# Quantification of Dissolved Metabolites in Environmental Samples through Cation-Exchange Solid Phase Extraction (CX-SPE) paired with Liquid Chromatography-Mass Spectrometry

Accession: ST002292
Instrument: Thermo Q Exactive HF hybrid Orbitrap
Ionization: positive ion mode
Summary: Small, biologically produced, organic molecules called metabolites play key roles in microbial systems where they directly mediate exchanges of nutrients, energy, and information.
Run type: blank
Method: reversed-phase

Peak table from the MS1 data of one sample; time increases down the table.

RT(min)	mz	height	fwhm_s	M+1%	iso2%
0.66	342.869	2.0e5	2	-	-
0.66	96.922	1.9e5	2	-	-
0.66	354.900	1.9e5	2	-	-
0.66	272.945	1.8e5	2	-	-
0.66	199.939	1.8e5	3	-	-
0.66	208.891	1.7e5	2	-	-
0.66	232.917	1.6e5	2	-	-
0.66	161.983	1.5e5	2	-	-
0.66	298.874	1.5e5	2	-	-
0.66	494.882	1.5e5	2	-	-
0.66	358.854	1.4e5	3	-	-
0.66	344.866	1.3e5	1	-	-
0.66	192.940	1.3e5	2	-	-
0.66	263.953	1.3e5	3	-	-
0.66	259.951	1.3e5	2	-	-
0.66	300.905	1.3e5	2	-	-
0.66	476.834	1.3e5	1	-	-
0.66	204.957	1.1e5	2	-	-
0.66	286.912	1.1e5	1	-	-
0.66	225.976	1.0e5	3	-	-
0.66	309.911	1.0e5	1	-	-
0.66	412.852	9.8e4	1	-	-
0.66	434.849	9.7e4	1	-	-
0.66	366.862	9.5e4	2	-	-
0.66	552.840	9.2e4	1	-	-
0.66	264.890	8.9e4	2	-	-
0.66	512.866	8.7e4	1	-	-
0.66	162.967	8.7e4	2	-	-
0.66	474.824	8.3e4	1	-	-
0.67	206.931	5.4e5	2	-	-
0.67	232.908	5.4e5	2	-	-
0.67	232.897	5.2e5	2	-	-
0.67	143.997	4.4e5	2	-	-
0.67	284.910	4.3e5	2	-	-
0.67	356.910	4.1e5	1	-	-
0.67	319.940	4.1e5	2	-	-
0.67	310.913	3.7e5	1	-	-
0.67	378.901	3.6e5	1	-	-
0.67	193.974	3.6e5	2	-	-
0.67	300.896	3.5e5	2	-	-
